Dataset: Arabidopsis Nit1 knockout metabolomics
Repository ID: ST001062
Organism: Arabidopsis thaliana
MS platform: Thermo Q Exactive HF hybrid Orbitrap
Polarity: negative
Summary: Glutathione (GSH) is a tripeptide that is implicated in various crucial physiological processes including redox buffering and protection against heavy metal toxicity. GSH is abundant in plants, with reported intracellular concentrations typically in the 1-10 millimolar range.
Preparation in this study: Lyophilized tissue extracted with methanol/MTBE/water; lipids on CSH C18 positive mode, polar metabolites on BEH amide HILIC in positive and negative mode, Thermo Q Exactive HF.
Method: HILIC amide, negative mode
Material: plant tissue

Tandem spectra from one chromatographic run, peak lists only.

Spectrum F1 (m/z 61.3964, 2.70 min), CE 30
S (>50%)	61.3965, 61.5791, 61.8525

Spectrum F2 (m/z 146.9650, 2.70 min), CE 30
S (>50%)	61.9870
W (<10%)	50.2446

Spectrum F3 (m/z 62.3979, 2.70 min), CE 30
S (>50%)	61.9870

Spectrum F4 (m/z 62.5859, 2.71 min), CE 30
S (>50%)	61.9869
W (<10%)	62.9839, 62.9910

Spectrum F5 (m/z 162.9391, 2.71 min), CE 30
S (>50%)	61.9870
M (10-50%)	116.9197

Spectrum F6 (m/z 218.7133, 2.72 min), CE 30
S (>50%)	53.4149, 58.4312, 113.7004, 137.2482

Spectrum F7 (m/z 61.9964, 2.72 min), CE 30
S (>50%)	61.9870

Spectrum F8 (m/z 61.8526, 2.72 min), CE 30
S (>50%)	61.9870

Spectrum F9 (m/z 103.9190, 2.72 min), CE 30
S (>50%)	103.9191
W (<10%)	85.0779

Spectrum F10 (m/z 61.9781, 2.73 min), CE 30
S (>50%)	61.9870

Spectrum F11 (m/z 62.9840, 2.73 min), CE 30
S (>50%)	62.9841
M (10-50%)	62.9910

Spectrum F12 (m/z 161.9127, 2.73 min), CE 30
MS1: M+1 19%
S (>50%)	115.9196
M (10-50%)	161.9128
W (<10%)	61.9870

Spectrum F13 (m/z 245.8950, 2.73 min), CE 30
S (>50%)	61.9870
M (10-50%)	199.9012, 245.8948
W (<10%)	63.9913, 153.9081

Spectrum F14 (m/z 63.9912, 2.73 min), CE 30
S (>50%)	63.9913

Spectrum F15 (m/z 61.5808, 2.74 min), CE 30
S (>50%)	61.9870

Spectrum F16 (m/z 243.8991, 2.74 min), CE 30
S (>50%)	61.9870
M (10-50%)	197.9061, 243.8995
W (<10%)	103.9191, 105.9238, 149.9122, 151.9147, 213.9158, 215.9202

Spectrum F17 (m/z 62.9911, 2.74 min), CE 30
S (>50%)	62.9841
M (10-50%)	62.9909

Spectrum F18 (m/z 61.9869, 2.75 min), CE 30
S (>50%)	61.9870

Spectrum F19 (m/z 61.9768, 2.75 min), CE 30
S (>50%)	61.9870

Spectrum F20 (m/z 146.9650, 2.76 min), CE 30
S (>50%)	61.9871

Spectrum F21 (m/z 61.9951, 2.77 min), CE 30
S (>50%)	61.9870

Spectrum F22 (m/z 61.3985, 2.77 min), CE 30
S (>50%)	61.3964, 61.4003, 61.5800, 61.7256

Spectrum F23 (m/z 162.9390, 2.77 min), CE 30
S (>50%)	61.9870
M (10-50%)	116.9197

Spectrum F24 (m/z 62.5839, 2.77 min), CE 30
S (>50%)	61.9869
W (<10%)	62.9839, 62.9910

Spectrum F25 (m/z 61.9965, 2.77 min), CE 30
S (>50%)	61.9870

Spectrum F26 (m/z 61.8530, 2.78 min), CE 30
S (>50%)	61.9870

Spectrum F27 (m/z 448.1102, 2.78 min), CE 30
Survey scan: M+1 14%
S (>50%)	61.9871

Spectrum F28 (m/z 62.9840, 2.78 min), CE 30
S (>50%)	62.9841
M (10-50%)	62.9910

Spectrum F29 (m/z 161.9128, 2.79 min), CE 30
S (>50%)	115.9196
M (10-50%)	161.9128
W (<10%)	61.9870, 115.9443

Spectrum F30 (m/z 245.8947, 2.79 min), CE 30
S (>50%)	61.9870
M (10-50%)	199.9013, 245.8949
W (<10%)	63.9912, 153.9078

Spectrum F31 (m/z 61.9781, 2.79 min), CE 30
S (>50%)	61.9870

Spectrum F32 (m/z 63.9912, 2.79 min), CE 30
S (>50%)	63.9913

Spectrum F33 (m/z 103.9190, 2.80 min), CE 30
S (>50%)	103.9191
W (<10%)	64.0046, 74.0231

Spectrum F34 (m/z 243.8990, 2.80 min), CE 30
S (>50%)	61.9870
M (10-50%)	197.9060, 243.8994
W (<10%)	103.9191, 105.9239, 151.9146, 215.9201

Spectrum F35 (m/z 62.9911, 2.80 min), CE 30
S (>50%)	62.9841
M (10-50%)	62.9910

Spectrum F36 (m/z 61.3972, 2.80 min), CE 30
S (>50%)	61.8530
M (10-50%)	61.3952, 61.5780, 61.5821

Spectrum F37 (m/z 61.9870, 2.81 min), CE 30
S (>50%)	61.9870

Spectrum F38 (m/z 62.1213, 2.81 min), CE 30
S (>50%)	61.9870

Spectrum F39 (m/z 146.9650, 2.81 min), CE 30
S (>50%)	61.9870

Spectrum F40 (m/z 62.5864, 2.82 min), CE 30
S (>50%)	61.9869
W (<10%)	62.9839, 62.9910

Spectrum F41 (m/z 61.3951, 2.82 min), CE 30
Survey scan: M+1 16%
S (>50%)	61.3953, 61.8528
M (10-50%)	61.5782

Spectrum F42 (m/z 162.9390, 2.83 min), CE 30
S (>50%)	61.9870
M (10-50%)	116.9197

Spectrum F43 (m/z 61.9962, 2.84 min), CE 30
S (>50%)	61.9870

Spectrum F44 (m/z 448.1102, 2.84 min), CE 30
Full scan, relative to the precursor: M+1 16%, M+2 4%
S (>50%)	61.9870
W (<10%)	205.0503

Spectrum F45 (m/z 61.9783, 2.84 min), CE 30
S (>50%)	61.9870

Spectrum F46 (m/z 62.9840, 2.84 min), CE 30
S (>50%)	62.9841
M (10-50%)	62.9910

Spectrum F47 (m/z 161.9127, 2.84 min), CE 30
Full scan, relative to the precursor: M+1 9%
S (>50%)	115.9196
M (10-50%)	161.9128
W (<10%)	61.9870

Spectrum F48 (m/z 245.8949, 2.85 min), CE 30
S (>50%)	61.9870
M (10-50%)	199.9013, 245.8948
W (<10%)	63.9912, 153.9078

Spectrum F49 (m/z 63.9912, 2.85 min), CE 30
S (>50%)	63.9913

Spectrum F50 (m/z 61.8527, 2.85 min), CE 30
S (>50%)	61.9870

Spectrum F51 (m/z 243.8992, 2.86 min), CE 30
S (>50%)	61.9870
M (10-50%)	197.9061, 243.8995
W (<10%)	103.9190, 105.9239, 149.9122, 151.9141, 215.9196

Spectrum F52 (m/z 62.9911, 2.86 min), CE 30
S (>50%)	62.9841
M (10-50%)	62.9909

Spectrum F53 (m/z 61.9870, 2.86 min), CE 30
S (>50%)	61.9870

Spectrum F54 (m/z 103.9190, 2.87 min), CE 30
S (>50%)	103.9191
W (<10%)	74.0237

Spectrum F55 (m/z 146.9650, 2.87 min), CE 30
S (>50%)	61.9871

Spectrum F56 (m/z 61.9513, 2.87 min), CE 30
S (>50%)	61.9870

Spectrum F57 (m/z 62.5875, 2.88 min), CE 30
S (>50%)	61.9869
W (<10%)	62.9839, 62.9909

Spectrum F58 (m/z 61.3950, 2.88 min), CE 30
S (>50%)	61.3960, 61.8529
M (10-50%)	61.5780

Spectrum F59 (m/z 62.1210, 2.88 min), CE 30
S (>50%)	61.9870

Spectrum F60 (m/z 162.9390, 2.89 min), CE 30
S (>50%)	61.9871
M (10-50%)	116.9198
